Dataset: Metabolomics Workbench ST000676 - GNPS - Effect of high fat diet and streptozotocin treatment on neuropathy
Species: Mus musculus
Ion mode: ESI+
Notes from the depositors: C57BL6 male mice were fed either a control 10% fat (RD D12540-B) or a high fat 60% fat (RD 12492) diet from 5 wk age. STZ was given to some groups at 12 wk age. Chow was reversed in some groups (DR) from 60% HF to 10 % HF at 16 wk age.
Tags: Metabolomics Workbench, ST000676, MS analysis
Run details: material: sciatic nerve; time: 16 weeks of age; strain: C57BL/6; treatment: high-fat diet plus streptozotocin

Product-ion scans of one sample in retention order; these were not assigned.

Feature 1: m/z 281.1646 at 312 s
pk 121.027 5 | pk 149.022 55 | pk 150.027 77 | pk 151.029 100 | pk 205.086 6
pk 206.089 7 | pk 207.092 21 | pk 281.164 25

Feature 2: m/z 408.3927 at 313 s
pk 71.087 5 | pk 113.132 7 | pk 149.023 100 | pk 167.033 19 | pk 261.149 6
pk 279.159 15 | pk 391.285 76 | pk 391.368 6 | pk 408.391 52

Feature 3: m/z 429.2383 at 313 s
pk 59.064 2 | pk 165.086 1 | pk 165.092 1 | pk 205.120 2 | pk 309.050 2
pk 383.326 2 | pk 383.344 3 | pk 384.383 33 | pk 412.395 5 | pk 429.239 100

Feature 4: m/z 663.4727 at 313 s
pk 59.062 68 | pk 119.092 30 | pk 184.066 55 | pk 279.163 34 | pk 302.140 24
pk 384.376 80 | pk 385.388 53 | pk 391.275 40 | pk 495.265 45 | pk 525.230 62
pk 551.330 64 | pk 607.404 100 | pk 646.455 95

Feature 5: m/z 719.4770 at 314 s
pk 184.073 42 | pk 185.071 7 | pk 219.173 33 | pk 301.137 7 | pk 339.286 6
pk 340.290 3 | pk 441.296 27 | pk 578.502 4 | pk 578.526 4 | pk 604.544 75
pk 616.416 5 | pk 661.516 14 | pk 702.435 27 | pk 702.474 17 | pk 702.518 7
pk 717.280 4 | pk 719.482 100

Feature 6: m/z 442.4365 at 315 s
pk 59.063 49 | pk 88.115 5 | pk 100.111 3 | pk 382.127 2 | pk 384.305 5
pk 393.340 2 | pk 393.373 8 | pk 407.222 2 | pk 407.384 9 | pk 407.401 3
pk 424.375 4 | pk 425.258 2 | pk 425.319 4 | pk 425.360 4 | pk 425.400 13
pk 425.430 3 | pk 442.432 100

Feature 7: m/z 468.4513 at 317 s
pk 59.064 28 | pk 89.064 3 | pk 180.178 10 | pk 283.176 28 | pk 427.358 3
pk 433.241 4 | pk 433.395 4 | pk 450.427 9 | pk 451.356 6 | pk 451.436 20
pk 451.467 5 | pk 468.451 100

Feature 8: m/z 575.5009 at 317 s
pk 149.021 11 | pk 150.025 4 | pk 205.086 9 | pk 206.091 4 | pk 239.236 1
pk 279.162 20 | pk 280.162 14 | pk 280.184 1 | pk 296.179 1 | pk 297.198 1
pk 573.663 2 | pk 575.500 100

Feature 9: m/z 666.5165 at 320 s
pk 184.072 4 | pk 590.450 5 | pk 608.462 100 | pk 621.341 41 | pk 666.513 18

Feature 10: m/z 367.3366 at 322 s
pk 88.079 4 | pk 88.113 98 | pk 89.116 40 | pk 147.113 4 | pk 161.131 7
pk 175.147 5 | pk 203.179 4 | pk 280.097 6 | pk 367.336 100

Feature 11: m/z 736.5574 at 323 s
pk 184.073 14 | pk 678.505 100 | pk 736.550 49

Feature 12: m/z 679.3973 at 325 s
pk 59.063 5 | pk 184.073 100 | pk 185.076 19 | pk 621.346 4

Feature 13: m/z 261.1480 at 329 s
pk 59.058 11 | pk 98.975 100 | pk 99.979 25 | pk 140.001 15 | pk 141.008 18
pk 141.039 41 | pk 158.993 59 | pk 159.026 28 | pk 160.002 28 | pk 160.039 25
pk 200.052 63 | pk 201.058 21 | pk 202.143 7 | pk 219.075 29

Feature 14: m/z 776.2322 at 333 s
pk 184.072 16 | pk 223.061 7 | pk 281.047 8 | pk 281.061 5 | pk 297.076 8
pk 339.034 2 | pk 341.006 2 | pk 341.022 13 | pk 355.069 20 | pk 371.101 32
pk 429.059 2 | pk 429.090 8 | pk 429.116 2 | pk 445.115 26 | pk 503.102 9
pk 519.148 4 | pk 519.158 3 | pk 589.520 4 | pk 590.526 3 | pk 591.512 19
pk 591.554 2 | pk 593.453 13 | pk 603.529 5 | pk 661.620 5 | pk 717.437 17
pk 717.468 7 | pk 741.204 12 | pk 776.229 100

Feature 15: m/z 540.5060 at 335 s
pk 59.062 10 | pk 159.105 3 | pk 253.213 2 | pk 301.140 1 | pk 473.440 5
pk 482.260 2 | pk 523.389 2 | pk 523.426 7 | pk 523.452 3 | pk 523.490 3
pk 540.501 100

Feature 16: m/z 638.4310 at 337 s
pk 88.113 8 | pk 279.113 4 | pk 509.187 18 | pk 565.247 13 | pk 621.305 100
pk 638.428 58

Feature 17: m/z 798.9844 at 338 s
pk 149.024 11 | pk 167.029 7 | pk 184.070 12 | pk 313.274 11 | pk 327.289 36
pk 339.303 7 | pk 391.281 69 | pk 392.293 5 | pk 600.585 14 | pk 601.518 6
pk 613.520 100 | pk 614.509 9 | pk 614.529 6 | pk 614.552 12 | pk 615.509 10
pk 739.503 9 | pk 740.493 15 | pk 741.539 7 | pk 780.636 11

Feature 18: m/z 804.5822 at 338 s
pk 184.073 60 | pk 219.173 93 | pk 220.177 100 | pk 221.180 45 | pk 222.183 8
pk 731.473 5 | pk 787.532 44 | pk 801.984 5

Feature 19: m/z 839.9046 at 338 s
pk 184.072 24 | pk 449.351 18 | pk 449.374 9 | pk 562.517 5 | pk 579.538 6
pk 653.536 7 | pk 654.540 28 | pk 720.539 5 | pk 780.497 5 | pk 780.560 19
pk 781.561 100 | pk 821.608 6 | pk 822.618 4

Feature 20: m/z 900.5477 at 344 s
pk 531.212 1 | pk 601.516 2 | pk 603.534 1 | pk 717.481 11 | pk 813.472 1
pk 841.475 10 | pk 900.548 100

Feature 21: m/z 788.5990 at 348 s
pk 184.073 12 | pk 603.533 100 | pk 647.502 7 | pk 730.538 61

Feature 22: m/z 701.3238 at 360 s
pk 184.072 100 | pk 264.270 13 | pk 265.272 11 | pk 313.267 5 | pk 339.293 4
pk 340.294 6 | pk 362.246 10 | pk 363.246 8 | pk 389.268 4 | pk 503.498 5
pk 520.505 8 | pk 521.509 22 | pk 538.522 4 | pk 539.523 10 | pk 560.481 5
pk 575.502 13 | pk 603.530 22 | pk 660.287 7 | pk 682.556 5 | pk 683.562 55

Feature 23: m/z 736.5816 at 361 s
pk 164.007 2 | pk 184.073 16 | pk 551.502 1 | pk 573.485 3 | pk 595.469 10
pk 693.444 5 | pk 736.578 100

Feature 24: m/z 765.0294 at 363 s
pk 337.272 13 | pk 623.500 100 | pk 624.505 55 | pk 706.535 9 | pk 765.027 7

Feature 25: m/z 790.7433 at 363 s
pk 369.351 9 | pk 603.533 22 | pk 604.536 30 | pk 605.538 100 | pk 649.513 7

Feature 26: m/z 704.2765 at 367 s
pk 184.073 100 | pk 185.076 11

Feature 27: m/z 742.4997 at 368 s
pk 262.251 14 | pk 532.509 6 | pk 544.503 33 | pk 562.517 39 | pk 580.525 5
pk 599.500 8 | pk 600.503 17 | pk 601.508 88 | pk 724.570 100

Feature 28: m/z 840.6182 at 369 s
pk 184.072 10 | pk 655.558 48 | pk 699.527 6 | pk 782.568 100

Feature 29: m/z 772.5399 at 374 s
pk 336.289 4 | pk 339.289 24 | pk 385.273 34 | pk 388.261 18 | pk 434.267 2
pk 508.282 3 | pk 587.540 2 | pk 631.505 13 | pk 754.525 2 | pk 772.531 100

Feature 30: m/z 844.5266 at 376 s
pk 184.072 5 | pk 659.590 6 | pk 661.450 1 | pk 664.619 1 | pk 682.629 1
pk 764.634 5 | pk 785.452 16 | pk 786.583 1 | pk 806.563 2 | pk 826.665 1
pk 844.519 100

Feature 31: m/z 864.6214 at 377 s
pk 184.073 9 | pk 679.563 26 | pk 806.566 100

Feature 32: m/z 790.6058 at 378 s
pk 184.073 19 | pk 604.538 4 | pk 605.546 49 | pk 649.518 39 | pk 732.553 100

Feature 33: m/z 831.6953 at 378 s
pk 184.073 100 | pk 550.492 6 | pk 647.490 6 | pk 648.487 8 | pk 732.549 6
pk 733.542 6 | pk 771.494 14 | pk 772.496 19 | pk 773.536 7 | pk 813.667 6
pk 813.692 7 | pk 814.542 5

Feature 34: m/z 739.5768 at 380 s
pk 556.481 2 | pk 556.507 10 | pk 576.514 1 | pk 598.488 1 | pk 598.512 1
pk 599.490 1 | pk 624.504 3 | pk 680.495 22 | pk 739.566 100

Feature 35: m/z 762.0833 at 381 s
pk 184.073 100 | pk 185.076 28 | pk 186.078 19 | pk 577.518 27 | pk 620.533 4

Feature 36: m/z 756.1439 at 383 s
pk 125.002 4 | pk 146.975 5 | pk 184.072 100 | pk 185.079 8 | pk 550.518 4
pk 572.470 11 | pk 572.499 7 | pk 696.459 10 | pk 732.573 10 | pk 753.157 5

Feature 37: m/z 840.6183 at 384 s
pk 655.563 100 | pk 699.532 78 | pk 782.569 35

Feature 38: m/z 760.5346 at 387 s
pk 184.073 100 | pk 185.076 47 | pk 186.077 21 | pk 385.272 6 | pk 758.146 10

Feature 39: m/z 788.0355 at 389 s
pk 184.073 33 | pk 185.077 9 | pk 186.077 6 | pk 603.533 100

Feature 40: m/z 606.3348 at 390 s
pk 117.010 16 | pk 575.299 7 | pk 576.305 100

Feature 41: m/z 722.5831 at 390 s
pk 184.072 67 | pk 185.075 19 | pk 186.077 8 | pk 285.241 27 | pk 286.244 27
pk 287.247 13 | pk 313.276 26 | pk 314.277 35 | pk 315.280 18 | pk 362.245 4
pk 523.473 22 | pk 524.472 39 | pk 525.476 100 | pk 541.484 8 | pk 542.486 12
pk 543.486 27 | pk 705.548 6

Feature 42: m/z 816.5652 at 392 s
pk 184.073 7 | pk 631.564 87 | pk 675.533 60 | pk 758.568 44 | pk 816.566 100

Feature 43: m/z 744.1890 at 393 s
pk 264.268 4 | pk 546.523 7 | pk 564.533 9 | pk 601.513 12 | pk 602.520 100
pk 603.523 44 | pk 726.584 27

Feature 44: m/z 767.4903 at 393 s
pk 339.289 11 | pk 340.293 10 | pk 625.516 21 | pk 626.519 100

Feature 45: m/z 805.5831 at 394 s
pk 184.072 24 | pk 606.553 24 | pk 746.568 9 | pk 747.570 100

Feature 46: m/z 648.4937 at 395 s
pk 257.199 5 | pk 257.220 3 | pk 285.241 43 | pk 322.304 6 | pk 364.255 8
pk 392.292 8 | pk 507.480 13 | pk 507.508 5 | pk 630.585 3 | pk 630.619 12
pk 648.490 100

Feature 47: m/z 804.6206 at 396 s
pk 184.073 13 | pk 605.548 19 | pk 619.567 4 | pk 746.567 100

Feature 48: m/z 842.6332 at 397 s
pk 184.072 10 | pk 657.576 63 | pk 784.583 100

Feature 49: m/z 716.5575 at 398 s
pk 184.073 18 | pk 575.501 36 | pk 716.549 100

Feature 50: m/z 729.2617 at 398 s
pk 184.073 27 | pk 264.268 49 | pk 265.274 25 | pk 266.270 6 | pk 266.282 5
pk 282.276 6 | pk 283.283 4 | pk 284.293 9 | pk 313.280 5 | pk 339.282 10
pk 391.276 8 | pk 518.514 6 | pk 530.529 11 | pk 531.533 11 | pk 536.522 9
pk 546.530 6 | pk 547.534 14 | pk 548.532 84 | pk 549.537 69 | pk 566.550 42
pk 567.551 47 | pk 710.593 62 | pk 711.592 100

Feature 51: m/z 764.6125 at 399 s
pk 184.073 13 | pk 579.532 3 | pk 601.518 2 | pk 623.500 25 | pk 706.531 5
pk 721.458 1 | pk 729.593 2 | pk 747.617 1 | pk 764.610 100
